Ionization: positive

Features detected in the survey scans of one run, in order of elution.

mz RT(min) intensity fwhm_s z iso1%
492.425 14.89 1.8e1 4 - -
562.490 14.90 2.7e1 8 - -
566.523 14.90 2.6e1 9 - -
604.526 14.90 2.4e1 5 - -
186.981 14.91 5.1e1 12 - -
165.990 14.91 2.7e1 11 - -
616.523 14.91 2.3e1 2 - -
496.452 14.91 2.3e1 5 - -
709.068 14.91 2.1e1 5 - -
101.016 14.91 2.0e1 7 - -
110.020 14.91 1.5e1 4 - -
302.966 14.92 6.6e1 23 - -
989.464 14.92 3.3e1 8 - -
588.512 14.92 2.0e1 9 - -
241.882 14.92 1.9e1 2 - -
532.460 14.92 1.8e1 5 - -
511.467 14.92 1.7e1 6 - -
510.474 14.93 4.0e1 7 - -
636.599 14.93 2.5e1 5 1 56
532.450 14.93 2.2e1 10 - -
518.437 14.93 2.0e1 4 - -
686.601 14.93 1.9e1 7 - -
113.969 14.93 1.7e1 5 - -
687.094 14.93 3.4e1 3 - -
554.525 14.93 3.2e1 6 - -
524.491 14.93 3.0e1 9 - -
634.591 14.93 2.6e1 4 - -
678.639 14.93 1.9e1 9 - -
551.500 14.93 1.7e1 6 - -
467.242 14.94 7.6e1 4 - -
314.263 14.94 7.5e1 8 - -
608.566 14.94 3.9e1 6 - -
524.480 14.94 3.2e1 4 - -
580.547 14.94 3.1e1 7 - -
509.242 14.94 2.0e1 5 - -
546.461 14.95 2.9e1 12 - -
578.533 14.95 2.5e1 6 - -
117.966 14.95 1.6e1 6 - -
470.430 14.95 1.6e1 5 - -
245.881 14.96 3.6e1 3 - -
567.518 14.96 2.3e1 5 - -
632.572 14.96 2.0e1 7 - -
607.553 14.96 1.8e1 6 - -
584.468 14.96 1.8e1 7 - -
579.516 14.96 1.7e1 6 - -
338.318 14.96 1.6e1 5 - -
534.462 14.97 3.5e1 10 - -
672.604 14.97 1.7e1 5 - -
639.360 14.98 4.3e1 5 - -
599.383 14.98 4.1e1 4 - -
281.239 14.98 2.8e1 3 - -
543.168 14.98 7.1e1 19 - -
829.441 14.98 3.4e1 3 - -
614.356 14.98 2.0e1 4 - -
688.614 14.98 1.6e1 8 - -
314.264 14.99 7.2e1 9 - -
336.310 14.99 6.2e1 8 - -
182.961 14.99 4.9e1 9 - -
542.179 14.99 4.4e1 3 - -
620.573 14.99 3.0e1 10 - -
638.604 14.99 2.2e1 6 - -
537.492 14.99 2.0e1 4 - -
596.574 14.99 1.8e1 5 - -
635.592 14.99 1.6e1 8 - -
243.879 15.00 8.1e1 22 - -
336.315 15.00 5.3e1 8 - -
598.418 15.00 4.1e1 7 - -
270.081 15.00 4.1e1 4 - -
603.377 15.00 2.3e1 4 - -
523.466 15.00 1.7e1 7 - -
646.577 15.01 2.5e1 8 - -
676.612 15.01 2.4e1 4 - -
632.553 15.01 2.4e1 5 - -
478.408 15.01 1.8e1 5 - -
647.389 15.01 1.6e1 5 - -
113.517 15.01 1.6e1 7 - -
284.902 15.02 3.5e1 11 - -
576.504 15.02 3.3e1 7 - -
622.577 15.02 2.6e1 4 - -
114.018 15.02 2.4e1 9 - -
660.594 15.02 2.3e1 6 - -
969.487 15.02 2.2e1 8 - -
639.629 15.02 1.8e1 4 - -
538.495 15.03 3.6e1 14 1 51
117.967 15.03 3.1e1 3 - -
590.532 15.03 2.8e1 9 - -
511.476 15.03 1.5e1 3 - -
140.999 15.04 6.2e1 10 - -
449.241 15.04 4.7e1 8 - -
138.982 15.04 3.1e1 14 - -
582.571 15.04 2.6e1 4 - -
623.598 15.04 2.1e1 4 - -
115.970 15.05 5.5e1 10 - -
522.462 15.05 3.9e1 2 - -
664.611 15.05 2.6e1 4 - -
512.488 15.05 2.5e1 5 - -
535.486 15.05 2.1e1 3 - -
596.562 15.06 3.0e1 6 - -
453.759 15.06 2.3e1 8 - -
713.420 15.06 1.4e1 5 - -
145.958 15.07 6.6e1 35 - -
494.440 15.07 3.1e1 7 - -
619.545 15.07 1.9e1 8 - -
146.986 15.07 1.8e1 10 - -
1013.445 15.07 1.7e1 5 - -
509.461 15.08 2.6e1 3 - -
586.505 15.08 2.0e1 6 - -
682.110 15.08 1.9e1 11 - -
534.470 15.09 4.3e1 8 - -
620.565 15.09 3.9e1 4 - -
554.524 15.09 3.1e1 9 - -
506.226 15.09 2.8e1 10 - -
117.962 15.09 2.6e1 4 - -
689.091 15.09 2.1e1 3 - -
975.462 15.09 2.0e1 5 - -
551.504 15.09 2.0e1 7 - -
672.598 15.09 1.9e1 7 - -
709.060 15.09 1.6e1 4 - -
587.488 15.09 1.5e1 9 - -
508.454 15.09 3.9e1 17 - -
515.330 15.09 3.9e1 4 - -
506.437 15.09 3.2e1 6 - -
644.552 15.09 2.8e1 8 - -
313.894 15.09 2.3e1 4 - -
582.189 15.09 2.3e1 5 - -
337.266 15.09 2.1e1 2 - -
113.526 15.09 1.8e1 7 - -
113.972 15.09 1.7e1 5 - -
632.564 15.10 4.4e1 6 - -
291.257 15.10 2.8e1 4 - -
658.567 15.10 2.7e1 4 - -
532.449 15.10 2.7e1 9 - -
630.555 15.10 2.5e1 3 - -
603.368 15.10 2.4e1 7 - -
572.476 15.10 2.2e1 5 - -
605.537 15.10 2.1e1 8 - -
538.167 15.10 2.0e1 4 - -
649.599 15.10 1.8e1 4 - -
124.967 15.10 1.5e1 4 - -
573.474 15.10 1.5e1 4 - -
580.170 15.11 3.3e1 6 - -
506.445 15.11 2.6e1 4 - -
553.514 15.11 2.4e1 12 - -
291.604 15.11 1.8e1 4 - -
651.612 15.11 1.7e1 5 - -
504.430 15.11 1.6e1 3 - -
512.483 15.12 3.3e1 4 - -
117.966 15.12 2.2e1 4 - -
660.604 15.12 2.2e1 4 - -
207.014 15.12 2.0e1 8 - -
167.988 15.12 1.8e1 10 - -
186.980 15.13 6.4e1 14 - -
508.449 15.13 3.9e1 8 - -
554.381 15.13 2.2e1 7 - -
115.969 15.14 5.7e1 3 - -
182.961 15.14 5.6e1 10 - -
562.501 15.14 3.8e1 11 - -
634.586 15.14 3.5e1 4 - -
223.981 15.14 3.4e1 8 - -
635.578 15.14 2.1e1 4 - -
496.457 15.15 4.4e1 12 - -
582.563 15.15 2.9e1 6 - -
593.549 15.15 2.4e1 8 - -
606.553 15.15 4.3e1 22 1 38
648.594 15.15 3.5e1 7 - -
241.877 15.15 1.7e1 3 - -
185.987 15.15 1.6e1 5 - -
601.512 15.15 1.5e1 6 - -
536.477 15.16 4.0e1 4 - -
554.518 15.16 3.2e1 3 - -
991.456 15.16 2.8e1 5 - -
498.474 15.16 2.7e1 12 - -
614.521 15.16 2.1e1 6 - -
551.489 15.16 1.9e1 4 - -
544.453 15.16 1.6e1 5 - -
102.133 15.16 1.6e1 11 - -
594.557 15.17 3.9e1 15 - -
630.547 15.17 2.7e1 8 - -
156.991 15.17 2.2e1 4 - -
600.357 15.17 1.8e1 5 - -
524.481 15.18 4.3e1 6 - -
510.460 15.18 4.1e1 5 - -
245.873 15.18 3.7e1 11 - -
520.452 15.18 3.2e1 7 - -
599.366 15.18 2.5e1 5 - -
539.509 15.18 2.4e1 7 - -
304.965 15.18 2.3e1 3 - -
492.425 15.18 2.2e1 5 - -
570.558 15.18 2.0e1 4 - -
645.558 15.18 1.9e1 3 - -
927.156 15.18 1.6e1 9 - -
110.023 15.19 2.2e1 16 - -
704.664 15.19 1.6e1 3 - -
532.458 15.20 3.4e1 6 - -
447.230 15.20 3.1e1 4 - -
582.195 15.20 2.6e1 5 - -
628.537 15.20 2.3e1 6 - -
527.511 15.20 1.6e1 5 - -
449.238 15.20 4.6e1 5 - -
542.178 15.20 4.2e1 11 - -
